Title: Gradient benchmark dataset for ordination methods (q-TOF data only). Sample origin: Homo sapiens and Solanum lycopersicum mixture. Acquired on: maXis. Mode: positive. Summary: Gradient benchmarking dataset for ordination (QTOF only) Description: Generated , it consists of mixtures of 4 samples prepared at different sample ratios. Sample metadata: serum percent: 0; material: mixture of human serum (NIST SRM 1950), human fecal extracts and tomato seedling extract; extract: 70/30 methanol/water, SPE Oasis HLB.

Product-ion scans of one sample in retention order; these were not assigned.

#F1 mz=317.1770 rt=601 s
mz[95.0847]=5, mz[146.9908]=5, mz[153.0191]=4, mz[161.0103]=3, mz[161.0634]=3, mz[187.1151]=6, mz[203.0581]=3, mz[209.0977]=3, mz[217.0718]=3, mz[225.0654]=3, mz[227.0999]=7, mz[237.1041]=2, mz[239.0913]=5, mz[245.1036]=5, mz[263.0936]=5, mz[279.1220]=7, mz[302.2431]=3, mz[317.1776]=100.

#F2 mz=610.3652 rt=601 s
mz[165.9710]=13, mz[202.0388]=9, mz[227.0572]=9, mz[243.0677]=20, mz[255.0678]=16, mz[263.0742]=10, mz[264.0792]=10, mz[265.0882]=10, mz[274.0671]=10, mz[275.0726]=12, mz[276.0795]=17, mz[281.0874]=12, mz[282.1055]=9, mz[284.1204]=11, mz[287.0761]=9, mz[291.1002]=9, mz[295.1031]=11, mz[301.0894]=11, mz[303.1022]=27, mz[310.0992]=9, mz[317.1747]=11, mz[328.1150]=24, mz[330.1295]=69, mz[331.1345]=23, mz[332.1454]=100, mz[333.1495]=92, mz[334.1532]=14, mz[335.1884]=9.

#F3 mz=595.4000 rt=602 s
mz[301.2029]=1, mz[317.1784]=100, mz[318.1812]=19, mz[319.1831]=2, mz[335.1897]=36, mz[336.1954]=5, mz[337.1920]=1, mz[358.2078]=2.

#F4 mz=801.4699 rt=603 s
mz[127.0393]=1, mz[243.0822]=1, mz[307.2256]=1, mz[333.1540]=1, mz[333.2030]=6, mz[334.2110]=1, mz[469.2850]=1, mz[491.2607]=18, mz[492.2667]=5, mz[493.2577]=1, mz[551.2825]=5, mz[552.2830]=2, mz[639.4149]=1, mz[689.3755]=1, mz[703.4052]=1, mz[798.4471]=1, mz[799.4677]=1, mz[801.4756]=100.

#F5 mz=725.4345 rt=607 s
mz[97.1023]=5, mz[145.1020]=5, mz[285.1659]=6, mz[469.2030]=20, mz[497.3091]=10, mz[621.9961]=8, mz[725.4435]=100.

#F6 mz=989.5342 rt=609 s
mz[219.0733]=4, mz[269.0678]=3, mz[681.3486]=11, mz[827.4859]=5, mz[989.5446]=100.

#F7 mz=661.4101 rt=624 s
mz[131.0871]=5, mz[139.0769]=4, mz[161.1374]=5, mz[231.1751]=4, mz[363.1859]=4, mz[396.4359]=4, mz[462.2596]=4, mz[476.2787]=10, mz[477.2825]=6, mz[501.3462]=4, mz[548.3411]=10, mz[589.3521]=19, mz[590.3619]=9, mz[661.4177]=100.

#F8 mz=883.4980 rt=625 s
mz[109.1031]=2, mz[207.1460]=2, mz[281.1745]=2, mz[291.1942]=1, mz[313.2725]=2, mz[314.2771]=2, mz[413.1133]=1, mz[450.2421]=1, mz[465.2101]=2, mz[604.1205]=1, mz[627.2657]=12, mz[628.2726]=3, mz[659.3650]=7, mz[660.3597]=3, mz[721.4399]=4, mz[883.5007]=100.

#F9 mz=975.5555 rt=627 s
mz[661.4194]=4, mz[681.3431]=14, mz[697.3309]=6, mz[698.3411]=4, mz[975.5670]=100.

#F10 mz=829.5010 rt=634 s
mz[171.1180]=3, mz[219.1774]=4, mz[227.1277]=3, mz[279.0442]=3, mz[333.1980]=6, mz[335.2539]=5, mz[390.1431]=3, mz[487.2680]=3, mz[499.1775]=3, mz[519.2924]=17, mz[520.2991]=4, mz[551.2724]=8, mz[747.0162]=3, mz[826.4633]=3, mz[827.4933]=23, mz[829.5060]=100.

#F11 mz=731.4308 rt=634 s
mz[109.0283]=3, mz[184.0751]=7, mz[197.0708]=3, mz[235.1364]=3, mz[251.1092]=3, mz[295.1455]=3, mz[335.1916]=3, mz[335.2650]=6, mz[453.2098]=10, mz[454.2096]=3, mz[519.2203]=5, mz[519.2941]=22, mz[520.2495]=3, mz[520.3124]=4, mz[728.4124]=4, mz[731.4358]=100.

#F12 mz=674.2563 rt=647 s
mz[95.0886]=5, mz[138.0881]=5, mz[150.0631]=5, mz[168.1196]=5, mz[174.9962]=6, mz[184.0751]=16, mz[195.1002]=5, mz[512.4341]=11, mz[513.1758]=16, mz[513.4363]=5, mz[514.1775]=9, mz[556.3273]=5, mz[557.2367]=20, mz[558.2452]=13, mz[588.2527]=6, mz[600.2291]=7, mz[608.2526]=5, mz[615.1805]=15, mz[615.2433]=100, mz[616.2504]=47, mz[617.2457]=28, mz[618.2353]=9, mz[643.2237]=12, mz[644.2430]=9, mz[657.1558]=5, mz[671.4420]=5, mz[672.4238]=6.

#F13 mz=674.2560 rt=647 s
mz[167.0638]=4, mz[189.0413]=4, mz[229.0550]=4, mz[289.1088]=4, mz[295.1456]=5, mz[385.1467]=4, mz[443.0713]=5, mz[512.4359]=5, mz[513.1823]=12, mz[513.4423]=4, mz[557.2408]=20, mz[558.2385]=8, mz[559.2462]=4, mz[585.2178]=4, mz[593.2741]=4, mz[600.2186]=14, mz[601.2147]=5, mz[615.2499]=100, mz[616.2479]=61, mz[617.1551]=4, mz[617.2429]=34, mz[618.2511]=8, mz[643.2590]=6.

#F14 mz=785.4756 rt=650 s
mz[125.9738]=4, mz[177.0927]=4, mz[180.1750]=3, mz[184.0730]=100, mz[193.1292]=3, mz[219.1744]=4, mz[234.1808]=4, mz[277.2065]=3, mz[293.2140]=6, mz[317.2062]=4, mz[335.2580]=8, mz[337.2043]=5, mz[353.1569]=3, mz[489.2515]=3, mz[491.2642]=17, mz[492.2562]=7, mz[535.2907]=9, mz[782.5516]=3, mz[783.4741]=6, mz[785.4816]=54.

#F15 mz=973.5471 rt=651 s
mz[181.1259]=2, mz[338.2196]=2, mz[672.3333]=2, mz[681.3497]=10, mz[682.3485]=4, mz[695.3307]=4, mz[969.5704]=4, mz[970.4974]=2, mz[970.5953]=6, mz[971.5561]=2, mz[971.6007]=4, mz[973.5474]=100.

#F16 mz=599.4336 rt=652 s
mz[107.0837]=3, mz[133.1008]=2, mz[145.1019]=7, mz[147.1149]=3, mz[157.1002]=4, mz[173.1351]=2, mz[175.1503]=2, mz[183.1107]=3, mz[189.1243]=2, mz[197.1312]=3, mz[199.1452]=2, mz[209.1311]=3, mz[211.1445]=2, mz[221.1564]=4, mz[223.1434]=3, mz[233.1323]=2, mz[233.1491]=3, mz[235.1528]=3, mz[255.1732]=3, mz[287.2025]=2, mz[319.1942]=47, mz[320.1968]=6, mz[337.1317]=2, mz[337.2043]=100, mz[338.2072]=19, mz[339.2068]=2, mz[355.2128]=3, mz[360.2206]=3.

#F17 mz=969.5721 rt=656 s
mz[141.1053]=2, mz[275.1998]=4, mz[335.2570]=3, mz[339.2119]=2, mz[349.2367]=3, mz[381.1265]=2, mz[404.7165]=2, mz[405.1447]=2, mz[495.2549]=3, mz[517.7661]=2, mz[609.4702]=2, mz[659.3526]=2, mz[713.3434]=6, mz[714.3400]=3, mz[829.5134]=3, mz[969.5732]=100.

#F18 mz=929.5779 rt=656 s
mz[133.0996]=6, mz[135.0823]=7, mz[195.1351]=9, mz[213.1496]=6, mz[229.1452]=7, mz[235.1664]=7, mz[239.2365]=10, mz[251.1637]=7, mz[269.1812]=17, mz[275.1635]=7, mz[275.2028]=12, mz[309.2029]=7, mz[311.2562]=6, mz[313.2726]=100, mz[314.2734]=14, mz[339.1508]=9, mz[349.2440]=8, mz[413.2179]=15, mz[507.3528]=8, mz[507.4022]=65, mz[508.4045]=14, mz[509.4137]=6, mz[547.4321]=26, mz[548.4205]=9, mz[549.4468]=6, mz[587.4652]=17, mz[588.4589]=6, mz[651.4757]=7.

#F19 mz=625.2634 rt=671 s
mz[269.9377]=1, mz[289.9439]=1, mz[331.9534]=2, mz[351.9611]=1, mz[393.9693]=3, mz[413.9741]=2, mz[415.9771]=2, mz[455.9875]=3, mz[457.9815]=1, mz[475.9939]=3, mz[477.9895]=6, mz[478.9908]=1, mz[540.0059]=14, mz[541.0083]=3, mz[558.0156]=5, mz[559.0216]=1, mz[621.9142]=2, mz[622.0284]=100, mz[623.0320]=35.

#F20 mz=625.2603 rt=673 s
mz[289.9415]=1, mz[291.9375]=1, mz[331.9528]=2, mz[351.9574]=2, mz[393.9704]=4, mz[413.9778]=3, mz[415.9731]=3, mz[455.9863]=4, mz[475.9942]=5, mz[477.9892]=7, mz[478.9936]=1, mz[540.0059]=16, mz[541.0062]=4, mz[558.0162]=6, mz[559.0186]=1, mz[622.0284]=100, mz[623.0321]=33, mz[625.2609]=2.

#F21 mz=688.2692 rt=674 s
mz[95.0866]=5, mz[133.0977]=5, mz[147.1162]=7, mz[159.1184]=5, mz[169.0325]=4, mz[184.0722]=22, mz[239.2389]=9, mz[257.1888]=4, mz[261.2217]=4, mz[269.1717]=5, mz[351.2177]=4, mz[391.2096]=4, mz[469.1941]=4, mz[513.1760]=6, mz[514.1784]=6, mz[571.2606]=9, mz[572.2538]=7, mz[575.5051]=24, mz[576.5028]=8, mz[615.2398]=5, mz[627.2694]=5, mz[629.2582]=100, mz[630.2604]=38, mz[631.2548]=19, mz[632.2441]=5, mz[685.4227]=5, mz[685.4673]=6, mz[686.4802]=6.

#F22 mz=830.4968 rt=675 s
mz[85.0296]=6, mz[91.0248]=7, mz[99.0434]=6, mz[146.9591]=6, mz[163.1457]=6, mz[184.0730]=14, mz[191.1450]=6, mz[269.1759]=10, mz[333.2008]=51, mz[334.2111]=7, mz[335.2592]=14, mz[453.2086]=7, mz[497.3038]=10, mz[519.2950]=100, mz[520.2978]=43, mz[551.2814]=61, mz[552.2726]=14, mz[574.5062]=7, mz[659.4807]=8, mz[664.3818]=8, mz[731.4327]=15, mz[732.4336]=8, mz[827.5203]=6.

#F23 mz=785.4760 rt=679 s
mz[91.0542]=1, mz[124.9981]=1, mz[133.1013]=2, mz[147.1170]=1, mz[184.0723]=33, mz[185.0720]=3, mz[229.1583]=1, mz[257.1921]=1, mz[269.1813]=1, mz[273.1809]=1, mz[313.2816]=2, mz[315.1927]=2, mz[335.2532]=2, mz[491.2621]=7, mz[492.2683]=2, mz[497.3045]=1, mz[507.1969]=2, mz[507.2578]=19, mz[508.2563]=5, mz[519.2903]=12, mz[520.2931]=5, mz[591.3190]=2, mz[671.5006]=1, mz[716.4030]=1, mz[783.3461]=1, mz[783.3855]=1, mz[783.4670]=16, mz[785.4786]=100.

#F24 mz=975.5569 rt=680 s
mz[346.2340]=5, mz[622.0186]=7, mz[681.3446]=6, mz[683.3375]=4, mz[697.3440]=8, mz[828.3812]=5, mz[972.5953]=13, mz[973.5593]=5, mz[975.5664]=100.

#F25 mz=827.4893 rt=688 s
mz[81.0738]=3, mz[209.0842]=4, mz[331.1874]=7, mz[472.9723]=3, mz[519.2950]=21, mz[520.2948]=6, mz[521.3000]=3, mz[547.2516]=3, mz[549.2659]=12, mz[823.5767]=3, mz[825.3969]=3, mz[825.4755]=19, mz[827.4924]=100.

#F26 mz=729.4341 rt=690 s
mz[109.1004]=8, mz[123.1198]=8, mz[137.0590]=42, mz[175.1094]=7, mz[179.1080]=12, mz[184.0706]=10, mz[231.1744]=18, mz[241.1559]=6, mz[249.1855]=34, mz[250.2545]=7, mz[255.1158]=7, mz[262.2530]=15, mz[263.2374]=13, mz[268.2639]=10, mz[272.2582]=6, mz[277.1340]=6, mz[277.1801]=100, mz[278.1831]=29, mz[279.1833]=6, mz[280.2612]=23, mz[295.1917]=19, mz[337.2710]=8, mz[351.2144]=18, mz[534.4877]=6, mz[552.5142]=6, mz[613.4406]=76, mz[614.4448]=25, mz[615.4640]=6.

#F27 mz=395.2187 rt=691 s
mz[116.9747]=14, mz[118.9669]=13, mz[130.9992]=15, mz[142.9995]=20, mz[145.0178]=18, mz[148.9601]=22, mz[153.0202]=14, mz[157.0157]=18, mz[158.9926]=23, mz[167.0362]=17, mz[169.0152]=19, mz[170.9923]=31, mz[171.0346]=15, mz[172.9883]=16, mz[173.0104]=47, mz[174.9905]=100, mz[176.9854]=19, mz[181.0533]=26, mz[184.9855]=19, mz[185.0089]=28, mz[187.0139]=14, mz[189.0046]=71, mz[191.0029]=22, mz[195.0714]=19, mz[199.0011]=13, mz[203.0237]=15, mz[213.0392]=17, mz[313.1678]=16.

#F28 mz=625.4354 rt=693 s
mz[289.9437]=1, mz[331.9517]=2, mz[351.9591]=1, mz[373.9621]=1, mz[393.9708]=4, mz[395.9678]=1, mz[413.9764]=2, mz[415.9712]=2, mz[455.9883]=3, mz[475.9905]=3, mz[476.9984]=1, mz[477.9904]=6, mz[478.9919]=2, mz[540.0058]=14, mz[541.0085]=4, mz[558.0145]=5, mz[559.0195]=2, mz[622.0289]=100, mz[623.0317]=34.

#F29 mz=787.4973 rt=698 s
mz[95.0844]=4, mz[125.0003]=5, mz[134.9813]=4, mz[165.0686]=5, mz[171.1042]=4, mz[184.0730]=100, mz[185.0812]=7, mz[223.1374]=5, mz[241.0520]=4, mz[247.1302]=4, mz[273.1801]=20, mz[274.1956]=4, mz[275.2008]=7, mz[285.9574]=5, mz[287.2024]=4, mz[291.1993]=6, mz[335.2563]=26, mz[336.2564]=8, mz[337.2944]=5, mz[348.2213]=5, mz[449.8563]=4, mz[493.2743]=6, mz[625.4427]=6, mz[783.4694]=4, mz[784.4643]=27, mz[784.5748]=4, mz[785.4636]=17, mz[787.5085]=16.

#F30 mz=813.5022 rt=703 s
mz[91.0511]=6, mz[184.0740]=55, mz[188.9784]=8, mz[309.2297]=5, mz[319.1066]=9, mz[323.1294]=6, mz[519.2911]=12, mz[520.2972]=9, mz[535.2807]=13, mz[813.5127]=100.

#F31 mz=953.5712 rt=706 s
mz[249.0105]=4, mz[332.2372]=4, mz[644.0211]=4, mz[659.3687]=4, mz[697.3394]=5, mz[953.5764]=100.

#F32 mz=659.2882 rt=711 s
mz[159.1147]=4, mz[209.0814]=4, mz[270.0862]=4, mz[311.1390]=4, mz[318.2236]=3, mz[336.1818]=7, mz[339.2175]=3, mz[413.1632]=6, mz[444.7074]=3, mz[457.2531]=3, mz[510.2389]=4, mz[526.2771]=3, mz[553.2678]=4, mz[599.2244]=4, mz[600.2458]=4, mz[613.2878]=5, mz[614.2991]=3, mz[657.3564]=3, mz[657.4638]=12, mz[659.2862]=100.

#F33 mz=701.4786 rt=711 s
mz[151.9773]=4, mz[164.1119]=3, mz[184.0473]=4, mz[184.0730]=6, mz[197.0800]=3, mz[220.1060]=3, mz[223.0949]=2, mz[270.0883]=3, mz[277.1102]=2, mz[279.1292]=3, mz[284.0701]=2, mz[334.1576]=2, mz[336.1711]=5, mz[659.2864]=100, mz[660.2935]=39, mz[661.2891]=13, mz[699.4495]=4, mz[701.4831]=56.

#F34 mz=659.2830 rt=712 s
mz[107.0794]=1, mz[123.0833]=2, mz[155.0865]=2, mz[185.0324]=1, mz[277.2241]=1, mz[285.0757]=1, mz[336.1791]=2, mz[337.1687]=2, mz[337.1896]=2, mz[437.2404]=1, mz[525.2933]=2, mz[597.2341]=2, mz[657.3691]=3, mz[657.4528]=21, mz[659.2845]=100.

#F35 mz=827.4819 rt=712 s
mz[181.1241]=2, mz[206.0860]=2, mz[277.1473]=2, mz[331.1844]=8, mz[420.3676]=2, mz[519.2946]=19, mz[520.2921]=5, mz[521.3011]=3, mz[549.2666]=10, mz[550.2617]=3, mz[551.2828]=3, mz[659.2894]=3, mz[660.2761]=3, mz[809.4903]=2, mz[810.4709]=2, mz[825.4911]=2, mz[827.4938]=100.

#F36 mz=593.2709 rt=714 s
mz[135.1185]=1, mz[186.1393]=1, mz[260.2109]=2, mz[311.2934]=1, mz[313.2754]=2, mz[335.2431]=1, mz[447.2152]=2, mz[447.2643]=1, mz[459.2093]=2, mz[460.2207]=5, mz[461.2374]=2, mz[462.2405]=2, mz[487.2398]=1, mz[488.2583]=1, mz[505.2054]=2, mz[506.2303]=2, mz[522.2437]=1, mz[531.2269]=2, mz[532.2350]=1, mz[533.1918]=2, mz[533.2556]=20, mz[534.1438]=1, mz[534.2564]=6, mz[535.2495]=1, mz[564.2308]=2, mz[565.2639]=2, mz[591.2629]=10, mz[593.2748]=100.

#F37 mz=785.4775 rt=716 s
mz[93.0667]=2, mz[105.0683]=2, mz[133.1009]=2, mz[184.0730]=62, mz[185.0752]=6, mz[186.0844]=1, mz[209.0768]=1, mz[231.2157]=1, mz[253.1431]=2, mz[254.1430]=1, mz[291.1949]=3, mz[306.2778]=2, mz[307.1564]=2, mz[313.2750]=3, mz[317.2064]=4, mz[335.1451]=1, mz[351.2095]=1, mz[365.2297]=1, mz[451.2715]=1, mz[491.2638]=22, mz[492.2670]=6, mz[493.2791]=2, mz[535.2924]=9, mz[536.2825]=2, mz[603.4581]=2, mz[783.4669]=3, mz[783.5570]=1, mz[785.4791]=100.

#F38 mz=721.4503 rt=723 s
mz[121.1006]=5, mz[184.0746]=9, mz[239.2359]=6, mz[247.1301]=9, mz[255.1182]=5, mz[339.1888]=6, mz[341.2448]=5, mz[465.2034]=19, mz[497.3080]=24, mz[498.2980]=8, mz[507.3996]=5, mz[622.0200]=4, mz[721.4470]=100.

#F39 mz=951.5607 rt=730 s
mz[135.1152]=3, mz[169.9648]=3, mz[181.1244]=2, mz[269.1286]=2, mz[272.9697]=2, mz[274.9677]=2, mz[481.0587]=2, mz[511.2641]=2, mz[520.2923]=2, mz[550.2058]=2, mz[659.3589]=4, mz[695.3153]=7, mz[696.3427]=2, mz[813.5038]=6, mz[951.5645]=100.

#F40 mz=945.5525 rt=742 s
mz[120.0896]=3, mz[123.0396]=6, mz[293.1601]=4, mz[341.3033]=3, mz[622.0279]=3, mz[667.3193]=6, mz[668.3240]=3, mz[681.3521]=7, mz[682.3417]=6, mz[783.5206]=5, mz[945.5503]=100.

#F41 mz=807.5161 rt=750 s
mz[93.0718]=4, mz[105.0715]=4, mz[149.0973]=4, mz[184.0736]=28, mz[219.1750]=9, mz[240.2415]=4, mz[257.1929]=6, mz[275.2014]=8, mz[276.1967]=4, mz[305.1544]=4, mz[313.2648]=4, mz[315.1822]=5, mz[333.2024]=7, mz[335.2593]=11, mz[337.2755]=6, mz[349.2330]=6, mz[497.3132]=8, mz[519.2944]=20, mz[533.2145]=5, mz[533.2648]=12, mz[551.2810]=17, mz[609.4656]=6, mz[610.4548]=6, mz[627.4515]=4, mz[741.4586]=6, mz[746.4689]=4, mz[805.5035]=5, mz[807.5201]=100.

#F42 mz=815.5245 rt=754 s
mz[123.0399]=5, mz[184.0725]=34, mz[249.1045]=4, mz[304.1130]=4, mz[435.1922]=4, mz[519.2928]=11, mz[534.2672]=4, mz[811.4877]=8, mz[812.4940]=13, mz[813.5109]=5, mz[815.5262]=100.

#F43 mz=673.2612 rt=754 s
mz[93.0740]=5, mz[97.0277]=4, mz[145.0980]=5, mz[211.1017]=5, mz[263.0151]=5, mz[309.1624]=6, mz[313.2690]=9, mz[541.1903]=8, mz[556.2068]=8, mz[599.2382]=5, mz[640.4490]=7, mz[641.2364]=7, mz[642.2463]=25, mz[643.2523]=12, mz[644.2520]=6, mz[670.4379]=5, mz[671.4119]=6, mz[671.4624]=4, mz[673.2655]=100.

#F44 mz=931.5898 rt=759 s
mz[147.1195]=8, mz[161.1348]=7, mz[179.1437]=28, mz[229.1187]=10, mz[235.1694]=9, mz[255.1389]=7, mz[259.2048]=11, mz[277.1776]=12, mz[277.2138]=50, mz[296.2253]=7, mz[313.2244]=13, mz[313.2720]=100, mz[314.2797]=20, mz[316.2264]=7, mz[333.2362]=17, mz[349.2368]=11, mz[351.2502]=42, mz[404.2469]=7, mz[421.2657]=7, mz[507.4060]=7, mz[513.2916]=11, mz[571.4774]=8, mz[589.4827]=69, mz[590.4847]=35, mz[607.4974]=8, mz[655.3336]=14, mz[682.3484]=7, mz[751.5175]=9.

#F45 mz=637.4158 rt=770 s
mz[95.0863]=5, mz[174.1378]=5, mz[181.1212]=7, mz[189.1286]=5, mz[249.1917]=5, mz[331.1917]=11, mz[332.1904]=8, mz[335.1833]=6, mz[351.2276]=4, mz[393.0946]=5, mz[423.2722]=7, mz[441.2739]=19, mz[442.2802]=12, mz[456.3036]=6, mz[457.2905]=7, mz[475.2200]=4, mz[531.3450]=8, mz[532.3636]=7, mz[535.2732]=6, mz[561.2257]=4, mz[574.3766]=4, mz[597.4111]=6, mz[605.3997]=5, mz[606.4233]=6, mz[607.4208]=6, mz[619.4200]=6, mz[620.4149]=15, mz[637.4211]=100.

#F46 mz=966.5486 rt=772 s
mz[97.0265]=7, mz[127.0397]=8, mz[145.0489]=15, mz[183.0636]=8, mz[189.0014]=8, mz[225.0439]=11, mz[261.2208]=27, mz[332.1521]=24, mz[333.1560]=24, mz[335.1502]=26, mz[335.2578]=100, mz[336.1545]=12, mz[336.2635]=26, mz[337.1477]=11, mz[381.0364]=12, mz[479.3005]=10, mz[497.3102]=22, mz[498.3118]=9, mz[571.2394]=17, mz[572.2441]=9, mz[595.4774]=8, mz[659.3633]=16, mz[831.4597]=31, mz[832.4592]=24, mz[833.4587]=20, mz[834.4493]=8, mz[962.5880]=24, mz[963.5854]=9.

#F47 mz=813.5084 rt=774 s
mz[135.1143]=1, mz[148.9961]=1, mz[184.0717]=23, mz[189.1082]=1, mz[261.2176]=2, mz[293.1372]=2, mz[317.2104]=3, mz[318.2193]=2, mz[335.2545]=3, mz[413.1617]=1, mz[413.3792]=1, mz[519.2920]=15, mz[520.3022]=5, mz[521.3019]=1, mz[535.2903]=7, mz[536.2974]=2, mz[537.2913]=1, mz[622.0386]=1, mz[785.5852]=1, mz[811.5137]=2, mz[813.5126]=100.

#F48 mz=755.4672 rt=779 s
mz[123.1190]=3, mz[131.0895]=4, mz[137.1278]=4, mz[159.1160]=4, mz[161.1296]=5, mz[165.0842]=4, mz[181.1171]=3, mz[184.0329]=5, mz[184.0734]=48, mz[205.1299]=3, mz[209.0781]=4, mz[259.1685]=4, mz[308.2251]=4, mz[324.1675]=4, mz[334.1733]=3, mz[335.2531]=4, mz[381.1938]=4, mz[423.2950]=6, mz[441.1263]=4, mz[491.2588]=38, mz[492.2674]=10, mz[505.2613]=5, mz[506.2474]=4, mz[506.2914]=4, mz[519.2945]=4, mz[643.4469]=4, mz[753.5087]=4, mz[755.4682]=100.

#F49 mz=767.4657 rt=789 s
mz[95.0847]=6, mz[109.0280]=6, mz[147.1165]=6, mz[173.0425]=7, mz[175.1468]=9, mz[184.0765]=15, mz[196.9867]=5, mz[209.0546]=7, mz[243.0787]=6, mz[253.1049]=8, mz[259.2078]=10, mz[313.2785]=14, mz[331.2571]=6, mz[333.2529]=6, mz[354.2097]=7, mz[489.2457]=11, mz[491.2657]=9, mz[519.3046]=9, mz[520.3019]=8, mz[653.4362]=14, mz[654.4550]=13, mz[655.4463]=8, mz[657.4832]=8, mz[658.4728]=5, mz[765.4216]=8, mz[767.4677]=100.

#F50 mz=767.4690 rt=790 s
mz[135.1166]=4, mz[137.0614]=4, mz[149.1301]=4, mz[163.1519]=5, mz[182.0866]=5, mz[184.0719]=5, mz[201.1230]=4, mz[215.1741]=4, mz[307.2223]=5, mz[317.1682]=4, mz[333.2450]=4, mz[437.1974]=4, mz[469.2994]=4, mz[489.2440]=10, mz[490.2397]=5, mz[491.2547]=10, mz[492.2577]=9, mz[519.2989]=8, mz[520.2975]=4, mz[599.4318]=8, mz[653.3693]=4, mz[653.4385]=32, mz[654.4371]=14, mz[655.4482]=5, mz[657.4576]=5, mz[765.4208]=10, mz[765.5114]=4, mz[767.4703]=100.

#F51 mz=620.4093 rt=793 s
mz[125.9917]=2, mz[274.9304]=3, mz[287.9496]=3, mz[289.9459]=5, mz[290.9303]=3, mz[291.9376]=5, mz[309.9503]=3, mz[329.9577]=3, mz[331.9544]=11, mz[333.9495]=3, mz[351.9599]=8, mz[353.9560]=3, mz[373.9640]=3, mz[391.9751]=3, mz[393.9710]=21, mz[395.9668]=4, mz[413.9771]=13, mz[415.9735]=11, mz[455.9869]=15, mz[457.9818]=6, mz[475.9944]=20, mz[477.9899]=37, mz[478.9880]=5, mz[540.0061]=100, mz[541.0079]=9, mz[558.0175]=33, mz[559.0226]=3, mz[620.4108]=11.
